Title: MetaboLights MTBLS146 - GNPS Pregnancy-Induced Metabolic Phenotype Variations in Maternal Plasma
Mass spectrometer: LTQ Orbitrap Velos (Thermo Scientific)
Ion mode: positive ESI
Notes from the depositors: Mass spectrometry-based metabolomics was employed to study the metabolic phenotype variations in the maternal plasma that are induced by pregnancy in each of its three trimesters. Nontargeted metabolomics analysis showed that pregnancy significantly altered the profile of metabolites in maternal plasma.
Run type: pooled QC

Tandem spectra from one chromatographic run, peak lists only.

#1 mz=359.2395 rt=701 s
- tall (>33%): 299.1230, 341.3513
- medium (8-33%): 185.1297, 303.2912, 313.2656, 315.3250, 327.2925
- short (<8%): 167.1338, 247.1910, 263.2192, 285.2541, 301.3610, 302.3634, 309.3217, 316.2315, 323.3974, 329.3154, 331.3436, 342.4018, 343.3003

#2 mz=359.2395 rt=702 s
- tall (>33%): 299.1306, 341.3393
- medium (8-33%): 185.1610, 285.2436, 303.3168, 313.2146, 315.3443, 327.2469, 340.4072, 343.0741
- short (<8%): 147.1442, 167.2042, 175.1536, 243.2253, 267.2870, 329.2579, 331.3376, 344.2592

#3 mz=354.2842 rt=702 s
- tall (>33%): 103.1329, 175.0764
- medium (8-33%): 337.3240

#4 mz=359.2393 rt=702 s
- tall (>33%): 299.1303, 341.2940
- medium (8-33%): 185.1240, 285.1621, 303.2023, 313.1512, 315.3455, 317.2298, 323.3538, 327.2835
- short (<8%): 147.1497, 167.0925, 175.2266, 189.1620, 191.1494, 269.2215, 300.2297, 301.1372, 312.3593, 314.6698, 331.1013, 342.3245

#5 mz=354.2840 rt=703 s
- tall (>33%): 103.0971, 175.0878
- medium (8-33%): 337.3026

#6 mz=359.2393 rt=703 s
- tall (>33%): 299.1141, 341.3563
- medium (8-33%): 185.1204, 303.3113, 313.2796, 315.2794, 326.7487
- short (<8%): 189.0971, 203.2038, 245.2215, 247.0132, 285.1377, 301.1873, 312.3774, 317.2721, 323.3611, 329.1796, 331.2722

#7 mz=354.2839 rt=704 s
- tall (>33%): 103.1190, 175.1206
- medium (8-33%): 337.3141

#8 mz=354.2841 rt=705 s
- tall (>33%): 103.1234, 175.1403
- medium (8-33%): 337.1844

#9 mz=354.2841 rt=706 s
- tall (>33%): 103.1125, 175.1020
- medium (8-33%): 337.3336

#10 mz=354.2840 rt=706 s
- tall (>33%): 103.1045, 175.0980
- medium (8-33%): 337.3278

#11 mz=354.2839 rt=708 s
- tall (>33%): 103.1010, 175.0893
- medium (8-33%): 337.3082

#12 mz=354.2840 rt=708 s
- tall (>33%): 103.0912, 175.1176
- medium (8-33%): 337.3073

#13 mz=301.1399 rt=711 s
- tall (>33%): 245.2190, 269.1097, 283.2683
- medium (8-33%): 170.9802, 241.2365, 255.2278, 257.1546, 271.2598, 273.2149
- short (<8%): 189.1259, 200.9742, 213.1906, 217.1071, 227.2467, 229.2599, 243.2055, 244.3000, 258.1665, 259.1948, 265.2384, 272.2703, 285.3006

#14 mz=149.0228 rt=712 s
- tall (>33%): 116.9556, 119.0452, 121.0781
- medium (8-33%): 93.1116, 122.1224, 131.1214
- short (<8%): 84.9191, 133.1455

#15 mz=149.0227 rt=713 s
- tall (>33%): 116.9822, 119.0011, 121.0464
- short (<8%): 91.0396, 122.0985, 133.1456

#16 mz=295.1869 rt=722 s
- tall (>33%): 183.0479, 232.9210, 277.2962
- medium (8-33%): 263.2354, 265.1168
- short (<8%): 223.1187, 234.0092, 249.2899, 251.1668, 252.2765, 254.2376, 259.2485, 262.1917, 264.2710, 267.2291, 279.2477

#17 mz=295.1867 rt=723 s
- tall (>33%): 183.0500, 232.9062, 277.2627
- medium (8-33%): 251.1007, 263.2874, 264.7729
- short (<8%): 161.1838, 193.2168, 219.0458, 233.9385, 235.2491, 238.2845, 250.2253, 259.0539, 267.2256

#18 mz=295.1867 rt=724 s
- tall (>33%): 183.0728, 232.8893, 277.3112
- medium (8-33%): 263.1989
- short (<8%): 223.1305, 233.8482, 251.1229, 252.1576, 262.2683, 264.2306, 265.2131, 280.2723

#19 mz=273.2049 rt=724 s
- tall (>33%): 143.0677, 161.0768
- medium (8-33%): 241.1689
- short (<8%): 129.0638, 255.2845

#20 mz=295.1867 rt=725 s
- tall (>33%): 183.0841, 232.8326
- medium (8-33%): 250.7319, 263.2093, 265.0287
- short (<8%): 252.2280, 259.0967

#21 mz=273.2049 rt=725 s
- tall (>33%): 143.0575, 161.0752
- medium (8-33%): 241.1512
- short (<8%): 111.0776, 129.0699

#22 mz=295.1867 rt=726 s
- tall (>33%): 183.0367, 232.8689, 277.3404
- medium (8-33%): 251.0711, 252.2596, 263.3264
- short (<8%): 218.9632, 234.0419, 238.2823, 259.0873, 262.2495, 265.3127, 266.2531, 267.1509, 278.2954, 280.3179, 295.1860

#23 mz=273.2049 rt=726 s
- tall (>33%): 143.0824, 161.0887
- medium (8-33%): 241.1940
- short (<8%): 111.0902, 129.0761, 255.2953

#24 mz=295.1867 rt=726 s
- tall (>33%): 183.0352, 232.8656, 277.2256
- medium (8-33%): 251.0559, 263.2625
- short (<8%): 207.2014, 222.8780, 225.1646, 233.9370, 238.2537, 241.1645, 245.2398, 264.1929, 265.1597, 266.2244, 267.1417, 278.3241, 279.1017

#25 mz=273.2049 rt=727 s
- tall (>33%): 143.0771, 161.0875
- medium (8-33%): 241.1366
- short (<8%): 111.1267

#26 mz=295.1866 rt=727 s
- tall (>33%): 183.0415, 232.9751
- medium (8-33%): 277.2717
- short (<8%): 218.9430, 223.1817, 233.9285, 253.0457, 262.7960, 265.1448, 267.2443, 279.6984, 286.8502

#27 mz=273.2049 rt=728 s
- tall (>33%): 143.0731, 161.0914
- medium (8-33%): 241.1931
- short (<8%): 111.0757, 129.1292, 230.2017, 255.2208

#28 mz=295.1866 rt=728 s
- tall (>33%): 183.0808, 232.9253, 277.2684
- medium (8-33%): 265.0255
- short (<8%): 169.2035, 184.1959, 200.1500, 219.0276, 223.0776, 234.0826, 250.3160, 251.2024, 252.2493, 264.3170, 265.9925, 278.2959, 280.3069

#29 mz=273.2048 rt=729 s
- tall (>33%): 143.1109, 161.0754
- medium (8-33%): 241.1809
- short (<8%): 129.0824, 228.2064, 255.2664

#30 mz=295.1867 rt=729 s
- tall (>33%): 183.1123, 232.9101, 277.3379
- medium (8-33%): 251.1970, 263.2700, 265.1494
- short (<8%): 165.2115, 219.0565, 223.2032, 233.8942, 237.0543, 238.2024, 239.3001, 245.2995, 249.2845, 252.3125, 254.2614, 258.9987, 267.1593, 278.3246

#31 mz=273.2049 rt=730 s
- tall (>33%): 143.0957, 161.0559
- medium (8-33%): 241.0560
- short (<8%): 111.0967, 129.0457

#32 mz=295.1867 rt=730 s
- tall (>33%): 183.0812, 232.9104
- medium (8-33%): 218.9794, 265.1045, 267.3287
- short (<8%): 223.0640, 225.1432, 234.0122, 235.2563, 237.2365, 249.2745, 251.1256, 259.2676, 262.3056

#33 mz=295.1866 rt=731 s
- tall (>33%): 183.0408, 232.9213, 277.3334
- medium (8-33%): 233.9948, 251.0681, 263.2466, 265.2887
- short (<8%): 165.1600, 171.1808, 223.0783, 250.2133, 252.2576, 264.3171, 267.2643

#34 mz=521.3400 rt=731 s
- tall (>33%): 502.5823, 503.4337

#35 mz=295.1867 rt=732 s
- tall (>33%): 183.0862, 232.9232
- medium (8-33%): 263.2352, 277.3324
- short (<8%): 233.9169, 238.2994, 251.2298, 252.2691, 254.3065, 265.1295, 267.2992, 278.3016

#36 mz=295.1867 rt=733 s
- tall (>33%): 183.0630, 232.9000
- medium (8-33%): 251.1345, 263.2540, 265.1148, 277.3142
- short (<8%): 223.1697, 234.0104, 238.2844, 239.2774, 249.9953, 252.2223, 262.2408, 264.2746, 266.2031, 267.1892

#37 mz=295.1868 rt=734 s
- tall (>33%): 183.1065, 232.9243
- medium (8-33%): 251.1560, 263.2751, 264.2305
- short (<8%): 218.9353, 233.9787, 237.2469, 249.3015, 252.2323, 253.2080, 262.3315, 265.0418, 267.2025, 279.2111

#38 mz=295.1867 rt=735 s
- tall (>33%): 183.1152, 232.8778
- medium (8-33%): 263.2768
- short (<8%): 223.1163, 233.8745, 251.0739, 264.3144, 265.2107, 267.2649, 280.2538

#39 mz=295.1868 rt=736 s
- tall (>33%): 232.8798
- medium (8-33%): 183.0681, 263.2034, 277.3019
- short (<8%): 218.8667, 234.0468, 237.2750, 249.3011, 251.2880, 259.3087, 264.2974, 265.1980, 267.2217

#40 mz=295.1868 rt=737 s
- tall (>33%): 232.9096
- medium (8-33%): 183.0491, 251.0746, 263.2133, 277.3114
- short (<8%): 218.8595, 233.8273, 249.2484, 250.2159, 252.1475, 265.2104

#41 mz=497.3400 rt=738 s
- tall (>33%): 478.5695, 479.4339
- short (<8%): 185.1895, 480.2788

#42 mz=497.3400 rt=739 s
- tall (>33%): 479.5453
- short (<8%): 185.0764

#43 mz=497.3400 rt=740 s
- tall (>33%): 478.6683, 479.4274
- short (<8%): 185.0981

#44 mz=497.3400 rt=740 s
- tall (>33%): 184.0819, 478.4279, 479.3543
- short (<8%): 185.0732

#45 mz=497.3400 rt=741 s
- tall (>33%): 479.3957
- medium (8-33%): 185.0584
- short (<8%): 480.0641

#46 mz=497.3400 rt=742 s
- tall (>33%): 479.3303
- medium (8-33%): 185.1129
- short (<8%): 480.0021

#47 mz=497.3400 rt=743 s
- tall (>33%): 479.3671
- medium (8-33%): 185.0919

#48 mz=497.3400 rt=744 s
- tall (>33%): 184.1113, 479.3438
- medium (8-33%): 185.0846
- short (<8%): 479.9758

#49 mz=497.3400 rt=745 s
- tall (>33%): 184.0771, 479.4108
- medium (8-33%): 185.0461

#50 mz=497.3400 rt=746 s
- tall (>33%): 184.1198, 479.4081
- medium (8-33%): 185.0825

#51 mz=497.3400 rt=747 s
- tall (>33%): 184.0826, 479.4089
- medium (8-33%): 185.0398

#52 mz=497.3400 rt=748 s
- tall (>33%): 478.6706, 479.4544
- short (<8%): 185.1198

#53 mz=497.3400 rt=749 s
- tall (>33%): 478.6653
- short (<8%): 185.0875

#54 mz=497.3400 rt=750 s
- tall (>33%): 478.6880, 479.4097
- short (<8%): 185.1052

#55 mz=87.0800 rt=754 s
- tall (>33%): 55.0163
- medium (8-33%): 57.0816, 69.0609

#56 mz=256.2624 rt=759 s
- tall (>33%): 116.1527, 130.1637, 144.1781, 158.2038, 186.2125
- medium (8-33%): 74.0933, 83.1154, 86.1118, 93.1113, 95.1283, 107.1127, 109.1256, 114.1332, 135.1537, 149.1588, 172.2025, 200.2249, 214.2411
- short (<8%): 123.1549, 226.2433, 239.1372, 241.2343

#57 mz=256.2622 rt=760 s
- tall (>33%): 88.0868, 102.1011, 116.1307
- medium (8-33%): 97.1138, 100.1136, 130.1019, 144.1624, 158.1686, 172.1730, 186.1723, 200.1903, 214.2081
- short (<8%): 86.1056, 95.1160, 107.1357, 114.1467, 125.1008, 135.1476, 149.1178

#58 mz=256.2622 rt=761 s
- tall (>33%): 88.0725, 102.1239, 116.1073
- medium (8-33%): 130.1508, 144.1270, 158.1333, 200.1779
- short (<8%): 81.0998, 97.0906, 100.1373, 107.1472, 111.0797, 121.1213, 149.1753

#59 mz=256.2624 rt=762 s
- tall (>33%): 88.1148, 102.1139, 116.0891
- medium (8-33%): 130.1437, 144.1460, 158.1524, 172.1768, 186.1648, 200.1872
- short (<8%): 74.0828, 85.1019, 86.0437, 109.1470, 111.1139, 114.0883, 121.1532, 125.1614, 135.1239, 149.1900, 214.2350

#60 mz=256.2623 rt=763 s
- tall (>33%): 88.0874, 102.1280, 116.1110
- medium (8-33%): 97.0742, 100.0798, 130.1687, 144.1315, 158.1460, 186.1780, 200.1938, 214.2612
- short (<8%): 79.0672, 81.0804, 85.1125, 93.1100, 95.0863, 109.0966, 111.1404, 114.1356, 135.1213, 226.1994

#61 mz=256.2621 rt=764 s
- tall (>33%): 102.1241, 116.1326
- medium (8-33%): 130.1316, 144.1554, 200.2054
- short (<8%): 74.1018, 79.0991, 85.0818, 86.0900, 100.0806, 109.1067, 114.0735, 121.1526, 125.0940, 214.2193

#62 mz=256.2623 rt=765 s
- tall (>33%): 88.0965, 102.1151, 116.1305
- medium (8-33%): 83.0807, 100.0896, 130.1378, 144.1418, 158.1587, 172.1636, 186.1762, 200.1970, 214.2216
- short (<8%): 86.0736, 109.1360, 114.1180, 125.0917, 149.1487, 226.2636

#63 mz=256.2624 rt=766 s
- tall (>33%): 88.1090, 102.1277, 116.1290
- medium (8-33%): 130.1488, 144.1774, 172.1781, 186.2302
- short (<8%): 100.0935, 111.1434, 121.1508, 135.1185, 149.1730, 228.2284, 241.2125
